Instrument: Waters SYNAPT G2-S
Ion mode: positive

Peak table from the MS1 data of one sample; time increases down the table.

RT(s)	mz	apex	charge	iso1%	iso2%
292	429.248	1.6e2	-	-	-
292	140.961	1.4e2	-	-	-
292	182.131	1.2e2	-	-	-
292	163.033	1.1e2	-	-	-
292	113.934	1.0e2	-	-	-
292	195.999	8.2e1	-	-	-
292	109.962	1.4e2	-	-	-
292	143.952	8.2e1	-	-	-
293	138.966	1.6e2	-	-	-
293	280.869	1.1e2	-	-	-
293	192.155	3.8e2	-	-	-
293	171.145	2.6e2	-	-	-
293	191.914	1.4e2	-	-	-
293	241.879	1.1e2	-	-	-
293	298.880	9.8e1	-	-	-
294	173.073	4.5e2	-	-	-
294	170.974	3.2e2	-	-	-
294	131.924	2.4e2	-	-	-
294	192.947	1.9e2	-	-	-
294	383.258	1.6e2	-	-	-
294	115.959	9.5e1	-	-	-
294	126.980	2.2e2	-	-	-
294	168.991	1.3e2	-	-	-
294	101.957	7.4e1	-	-	-
295	140.062	1.4e2	-	-	-
295	301.074	2.4e2	-	-	-
295	118.080	2.1e2	-	-	-
295	150.909	7.1e1	-	-	-
296	130.058	2.4e2	-	-	-
296	261.128	1.8e2	-	-	-
296	114.964	1.8e2	-	-	-
296	258.882	1.3e2	-	-	-
296	233.073	2.3e2	-	-	-
297	190.927	2.4e2	-	-	-
297	138.958	1.4e2	-	-	-
297	138.982	1.3e2	-	-	-
297	172.972	1.7e2	-	-	-
297	236.936	1.5e2	-	-	-
297	112.985	1.1e2	-	-	-
297	182.024	1.0e2	-	-	-
297	161.090	2.4e2	-	-	-
297	268.907	2.1e2	-	-	-
298	170.090	1.8e2	-	-	-
298	154.976	1.4e2	-	-	-
298	413.268	1.3e2	-	-	-
298	88.974	9.4e1	-	-	-
298	126.964	2.7e2	-	-	-
298	142.960	2.5e2	-	-	-
298	125.101	1.6e2	-	-	-
298	177.943	1.4e2	-	-	-
298	98.966	1.3e2	-	-	-
299	156.956	2.0e2	-	-	-
299	187.122	1.5e2	-	-	-
299	232.941	9.6e1	-	-	-
300	281.100	1.9e2	-	-	-
300	200.139	2.9e2	-	-	-
300	170.972	2.2e2	-	-	-
300	163.033	2.0e2	-	-	-
300	94.958	1.9e2	-	-	-
300	199.175	1.6e2	-	-	-
301	195.118	2.6e2	-	-	-
301	293.108	1.8e2	-	-	-
301	145.030	1.5e2	-	-	-
301	193.157	1.1e2	-	-	-
301	110.002	7.2e1	-	-	-
301	179.058	1.7e2	-	-	-
301	122.090	1.5e2	-	-	-
304	90.969	1.4e2	-	-	-
304	130.003	1.5e2	-	-	-
305	136.915	1.5e2	-	-	-
305	258.886	1.3e2	-	-	-
305	103.948	1.1e2	-	-	-
305	230.887	2.5e2	-	-	-
305	284.293	2.2e2	-	-	-
305	116.022	1.6e2	-	-	-
305	184.879	1.4e2	-	-	-
305	367.267	1.2e2	-	-	-
305	158.955	1.0e2	-	-	-
306	218.104	2.9e2	-	-	-
306	157.997	1.2e2	-	-	-
306	270.915	1.2e2	-	-	-
306	209.925	3.1e2	-	-	-
306	91.047	1.6e2	-	-	-
306	126.983	1.4e2	-	-	-
306	241.882	8.3e1	-	-	-
306	192.944	2.7e2	-	-	-
306	122.054	1.8e2	-	-	-
306	151.917	1.6e2	-	-	-
306	215.085	1.0e2	-	-	-
307	173.044	2.6e2	-	-	-
307	208.940	1.5e2	-	-	-
307	207.980	1.4e2	-	-	-
307	220.051	1.2e2	-	-	-
307	100.950	2.6e2	-	-	-
307	177.123	2.3e2	-	-	-
307	199.145	1.7e2	-	-	-
307	383.262	1.7e2	-	-	-
307	98.964	1.5e2	-	-	-
307	175.107	1.3e2	-	-	-
307	138.956	1.2e2	-	-	-
307	317.051	1.0e2	-	-	-
308	170.091	1.9e2	-	-	-
308	277.124	1.7e2	-	-	-
308	99.961	1.7e2	-	-	-
308	131.944	1.6e2	-	-	-
308	154.987	1.3e2	-	-	-
308	94.958	2.2e2	-	-	-
308	236.935	1.8e2	-	-	-
308	142.955	9.9e1	-	-	-
309	209.975	1.1e2	-	-	-
309	155.112	9.5e1	-	-	-
309	246.860	1.8e2	-	-	-
309	179.101	1.4e2	-	-	-
309	161.009	1.4e2	-	-	-
309	201.885	1.3e2	-	-	-
309	201.143	1.1e2	-	-	-
310	127.972	2.6e2	-	-	-
310	114.963	2.1e2	-	-	-
310	189.015	1.4e2	-	-	-
310	92.959	1.3e2	-	-	-
310	232.941	1.2e2	-	-	-
310	233.073	8.7e1	-	-	-
310	193.927	1.3e2	-	-	-
311	192.155	4.1e2	-	-	-
311	170.973	2.8e2	-	-	-
311	158.956	1.2e2	-	-	-
311	97.985	6.2e1	-	-	-
311	181.928	2.0e2	-	-	-
311	174.142	1.5e2	-	-	-
311	220.055	1.5e2	-	-	-
312	214.910	2.2e2	-	-	-
312	250.116	1.4e2	-	-	-
312	192.937	1.2e2	-	-	-
312	184.881	1.1e2	-	-	-
312	142.959	2.6e2	-	-	-
312	192.141	2.0e2	-	-	-
313	261.128	2.0e2	-	-	-
313	168.949	1.2e2	-	-	-
313	91.047	1.1e2	-	-	-
313	195.907	3.8e2	-	-	-
313	122.053	2.5e2	-	-	-
313	284.236	2.3e2	-	-	-
314	187.122	1.6e2	-	-	-
314	170.112	8.6e1	-	-	-
314	143.953	5.9e1	-	-	-
316	125.980	2.9e2	-	-	-
316	116.969	2.6e2	-	-	-
316	136.915	2.2e2	-	-	-
316	312.327	2.1e2	-	-	-
316	157.997	1.8e2	-	-	-
316	140.993	1.5e2	-	-	-
316	229.137	1.5e2	-	-	-
316	141.103	1.0e2	-	-	-
316	179.912	9.6e1	-	-	-
316	142.962	3.3e2	-	-	-
316	207.980	1.8e2	-	-	-
316	138.964	1.5e2	-	-	-
316	97.984	1.5e2	-	-	-
316	204.111	1.0e2	-	-	-
316	89.064	7.6e1	-	-	-
317	413.270	3.0e2	-	-	-
317	97.955	1.1e2	-	-	-
317	86.947	1.0e2	-	-	-
317	222.959	6.0e1	-	-	-
318	99.962	2.0e2	-	-	-
318	213.886	9.4e1	-	-	-
318	158.081	9.1e1	-	-	-
319	230.886	3.0e2	-	-	-
319	187.089	2.4e2	-	-	-
319	281.099	1.5e2	-	-	-
319	209.924	2.4e2	-	-	-
319	131.944	1.9e2	-	-	-
319	98.965	1.1e2	-	-	-
319	152.973	9.9e1	-	-	-
319	162.931	9.0e1	-	-	-
320	136.106	1.7e2	-	-	-
320	124.081	1.1e2	-	-	-
320	154.976	1.1e2	-	-	-
320	118.058	8.2e1	-	-	-
320	279.863	1.6e2	-	-	-
320	189.931	1.2e2	-	-	-
320	122.053	9.9e1	-	-	-
320	70.935	7.1e1	-	-	-
321	214.916	4.7e2	-	-	-
321	180.095	6.3e1	-	-	-
321	194.111	4.9e2	-	-	-
321	156.036	3.9e2	-	-	-
321	174.144	2.1e2	-	-	-
321	140.993	1.8e2	-	-	-
322	149.017	2.6e2	-	-	-
322	144.075	2.5e2	-	-	-
322	157.996	1.7e2	-	-	-
322	268.909	3.0e2	-	-	-
322	181.103	2.7e2	-	-	-
322	179.059	1.3e2	-	-	-
322	130.002	8.7e1	-	-	-
322	179.984	8.0e1	-	-	-
323	136.925	2.6e2	-	-	-
323	195.117	2.0e2	-	-	-
323	100.925	1.4e2	-	-	-
323	240.878	1.1e2	-	-	-
323	111.962	2.8e2	-	-	-
323	115.000	1.6e2	-	-	-
324	223.903	1.8e2	-	-	-
324	89.053	1.3e2	-	-	-
324	101.942	9.6e1	-	-	-
324	173.075	2.9e2	-	-	-
324	173.042	3.1e2	-	-	-
324	116.969	2.8e2	-	-	-
324	163.034	2.6e2	-	-	-
324	170.092	1.5e2	-	-	-
325	200.141	4.2e2	-	-	-
325	192.142	2.1e2	-	-	-
325	130.001	1.4e2	-	-	-
325	177.121	1.4e2	-	-	-
325	309.936	1.0e2	-	-	-
325	171.144	4.0e2	-	-	-
325	133.079	2.1e2	-	-	-
325	122.054	2.0e2	-	-	-
325	133.058	1.3e2	-	-	-
325	293.110	1.2e2	-	-	-
325	144.976	1.1e2	-	-	-
325	96.964	1.0e2	-	-	-
326	140.960	1.6e2	-	-	-
326	126.981	1.3e2	-	-	-
326	140.996	1.2e2	-	-	-
326	99.963	3.2e2	-	-	-
326	182.957	3.0e2	-	-	-
326	145.030	2.2e2	-	-	-
326	89.933	1.6e2	-	-	-
326	368.276	1.4e2	-	-	-
326	105.027	1.1e2	-	-	-
327	277.105	2.2e2	-	-	-
327	161.092	1.9e2	-	-	-
329	200.139	3.7e2	-	-	-
329	126.964	3.1e2	-	-	-
329	118.059	2.2e2	-	-	-
329	172.972	2.1e2	-	-	-
329	429.244	2.0e2	-	-	-
329	135.074	1.7e2	-	-	-
329	88.946	8.7e1	-	-	-
329	140.062	3.4e2	-	-	-
329	413.273	2.1e2	-	-	-
329	288.919	1.2e2	-	-	-
329	141.930	1.1e2	-	-	-
329	194.002	7.8e1	-	-	-
330	151.916	3.1e2	-	-	-
330	111.085	1.5e2	-	-	-
330	144.075	1.4e2	-	-	-
330	222.954	1.2e2	-	-	-
330	93.967	1.1e2	-	-	-
331	192.934	1.9e2	-	-	-
331	101.933	1.2e2	-	-	-
331	131.923	2.0e2	-	-	-
331	229.139	1.2e2	-	-	-
331	88.974	8.0e1	-	-	-
332	102.007	4.0e2	-	-	-
332	134.935	2.3e2	-	-	-
332	138.983	2.3e2	-	-	-
332	218.924	1.5e2	-	-	-
332	149.054	6.5e1	-	-	-
332	200.139	4.5e2	-	-	-
332	214.138	3.4e2	-	-	-
332	109.962	2.0e2	-	-	-
332	92.959	1.5e2	-	-	-
332	163.032	1.2e2	-	-	-
332	179.058	6.6e1	-	-	-
333	218.106	1.5e2	-	-	-
333	156.956	1.1e2	-	-	-
333	145.030	1.0e2	-	-	-
333	182.128	1.0e2	-	-	-
333	104.002	3.9e2	-	-	-
333	124.949	1.3e2	-	-	-
334	161.091	1.7e2	-	-	-
334	208.942	1.1e2	-	-	-
334	139.958	9.5e1	-	-	-
334	191.936	4.1e2	-	-	-
334	184.988	1.7e2	-	-	-
334	138.965	1.6e2	-	-	-
335	231.117	4.4e2	-	-	-
335	195.908	3.7e2	-	-	-
335	142.961	2.8e2	-	-	-
335	158.956	2.0e2	-	-	-
335	236.933	1.8e2	-	-	-
335	136.925	1.7e2	-	-	-
335	143.952	1.7e2	-	-	-
335	140.957	1.6e2	-	-	-
335	174.143	1.5e2	-	-	-
335	197.124	1.4e2	-	-	-
335	114.958	1.3e2	-	-	-
335	193.928	9.5e1	-	-	-
335	207.979	1.8e2	-	-	-
335	92.959	1.5e2	-	-	-
335	181.981	1.2e2	-	-	-
335	199.091	9.6e1	-	-	-
335	193.119	9.5e1	-	-	-
336	170.974	3.4e2	-	-	-
336	183.107	3.2e2	-	-	-
336	413.274	2.7e2	-	-	-
336	284.294	1.8e2	-	-	-
336	152.974	1.4e2	-	-	-
336	138.959	1.2e2	-	-	-
336	166.952	1.9e2	-	-	-
336	140.993	1.3e2	-	-	-
336	133.059	1.1e2	-	-	-
337	199.144	2.2e2	-	-	-
337	301.069	1.4e2	-	-	-
337	97.955	1.4e2	-	-	-
337	195.116	1.3e2	-	-	-
337	133.079	1.2e2	-	-	-
338	261.126	2.2e2	-	-	-
338	117.929	1.0e2	-	-	-
338	213.886	7.6e1	-	-	-
338	231.115	3.5e2	-	-	-
338	177.943	2.2e2	-	-	-
339	230.887	3.1e2	-	-	-
339	321.155	1.5e2	-	-	-
339	170.090	1.3e2	-	-	-
339	145.029	1.2e2	-	-	-
339	139.959	1.2e2	-	-	-
339	140.962	8.3e1	-	-	-
339	99.962	1.5e2	-	-	-
339	163.105	9.0e1	-	-	-
341	130.960	3.1e2	-	-	-
341	220.931	1.1e2	-	-	-
341	312.333	7.4e1	-	-	-
342	192.944	3.2e2	-	-	-
342	182.955	2.4e2	-	-	-
342	138.958	1.6e2	-	-	-
342	127.949	7.1e1	-	-	-
342	90.968	6.2e1	-	-	-
343	219.049	4.7e2	-	-	-
343	136.925	2.0e2	-	-	-
343	191.934	1.8e2	-	-	-
343	429.249	1.6e2	-	-	-
343	230.891	1.3e2	-	-	-
343	110.001	9.7e1	-	-	-
343	156.955	2.2e2	-	-	-
343	192.936	1.7e2	-	-	-
344	312.325	2.4e2	-	-	-
344	172.972	1.8e2	-	-	-
344	215.087	1.4e2	-	-	-
344	100.950	3.7e2	-	-	-
344	241.880	1.5e2	-	-	-
344	192.141	1.4e2	-	-	-
344	133.059	1.3e2	-	-	-
344	130.059	1.1e2	-	-	-
345	166.953	1.9e2	-	-	-
345	413.278	1.4e2	-	-	-
345	105.027	1.1e2	-	-	-
345	282.903	1.1e2	-	-	-
345	157.995	1.8e2	-	-	-
345	118.079	1.6e2	-	-	-
345	173.076	1.5e2	-	-	-
345	97.952	1.2e2	-	-	-
345	158.956	1.1e2	-	-	-
346	144.074	4.0e2	-	-	-
346	190.929	3.8e2	-	-	-
346	90.970	1.0e2	-	-	-
346	218.864	8.9e1	-	-	-
346	218.926	7.9e1	-	-	-
346	214.915	4.1e2	-	-	-
346	214.139	3.3e2	-	-	-
346	89.932	1.7e2	-	-	-
346	201.884	1.7e2	-	-	-
346	140.062	1.5e2	-	-	-
346	199.176	1.4e2	-	-	-
346	207.980	1.2e2	-	-	-
347	131.923	2.2e2	-	-	-
347	215.084	1.4e2	-	-	-
347	135.984	1.3e2	-	-	-
348	181.103	1.8e2	-	-	-
348	170.974	1.6e2	-	-	-
348	183.096	1.2e2	-	-	-
348	182.957	3.4e2	-	-	-
348	245.098	1.8e2	-	-	-
348	170.091	1.4e2	-	-	-
348	140.991	9.4e1	-	-	-
348	213.107	8.0e1	-	-	-
349	124.948	1.7e2	-	-	-
349	92.959	1.5e2	-	-	-
349	125.979	3.1e2	-	-	-
349	195.910	3.0e2	-	-	-
349	151.916	2.4e2	-	-	-
349	192.946	2.1e2	-	-	-
349	201.105	1.8e2	-	-	-
349	281.100	1.6e2	-	-	-
349	178.116	1.0e2	-	-	-
350	209.924	2.4e2	-	-	-
350	177.942	1.5e2	-	-	-
350	112.045	1.3e2	-	-	-
350	429.242	8.3e1	-	-	-
350	321.131	2.3e2	-	-	-
350	97.955	2.1e2	-	-	-
350	115.957	2.1e2	-	-	-
350	131.943	1.3e2	-	-	-
350	154.984	7.8e1	-	-	-
351	161.006	4.0e2	-	-	-
351	192.155	3.5e2	-	-	-
351	138.984	1.9e2	-	-	-
